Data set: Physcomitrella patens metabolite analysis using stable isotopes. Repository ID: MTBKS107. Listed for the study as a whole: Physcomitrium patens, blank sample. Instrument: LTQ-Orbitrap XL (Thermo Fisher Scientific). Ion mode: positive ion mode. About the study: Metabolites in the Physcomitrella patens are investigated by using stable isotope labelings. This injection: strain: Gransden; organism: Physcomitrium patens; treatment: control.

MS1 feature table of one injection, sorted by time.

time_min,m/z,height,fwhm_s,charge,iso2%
14.53,188.623,1.4e5,10,-,-
14.53,188.629,1.4e5,13,-,-
14.53,665.771,1.3e5,14,-,-
14.53,579.038,1.3e5,11,-,-
14.53,198.203,1.3e5,11,-,-
14.53,696.418,1.3e5,8,-,-
14.55,310.199,3.2e5,8,2,-
14.55,325.284,2.4e5,6,-,-
14.55,389.156,2.3e5,23,-,-
14.55,348.713,2.2e5,8,-,-
14.55,321.191,1.8e5,6,2,-
14.55,575.218,1.3e5,8,-,-
14.58,619.391,8.3e5,8,1,-
14.58,181.073,4.6e5,8,2,-
14.58,626.245,4.2e5,16,-,-
14.58,361.139,3.3e5,6,-,-
14.58,368.155,2.3e5,8,-,-
14.58,249.061,2.1e5,11,1,-
14.61,195.149,7.5e5,7,-,-
14.61,210.076,1.8e5,23,1,-
14.63,479.187,2.7e5,7,1,-
14.63,372.165,2.0e5,8,1,-
14.66,598.134,1.4e5,13,1,-
14.69,677.397,3.9e5,12,1,7
14.69,214.655,2.5e5,8,2,-
14.69,404.101,1.4e5,8,-,-
14.69,339.202,1.4e5,10,-,-
14.72,335.097,6.0e5,10,1,-
14.72,354.111,1.6e5,10,1,-
14.74,345.265,5.2e5,7,1,-
14.74,741.392,4.9e5,8,1,7
14.74,195.144,4.2e5,8,2,-
14.74,189.149,3.5e5,17,2,-
14.74,279.101,2.1e5,8,-,-
14.74,289.176,1.9e5,8,-,-
14.74,335.207,1.9e5,13,2,-
14.74,317.087,1.6e5,15,1,-
14.74,186.173,1.3e5,7,2,-
14.74,195.137,1.3e5,11,2,-
14.77,194.639,3.6e5,11,1,-
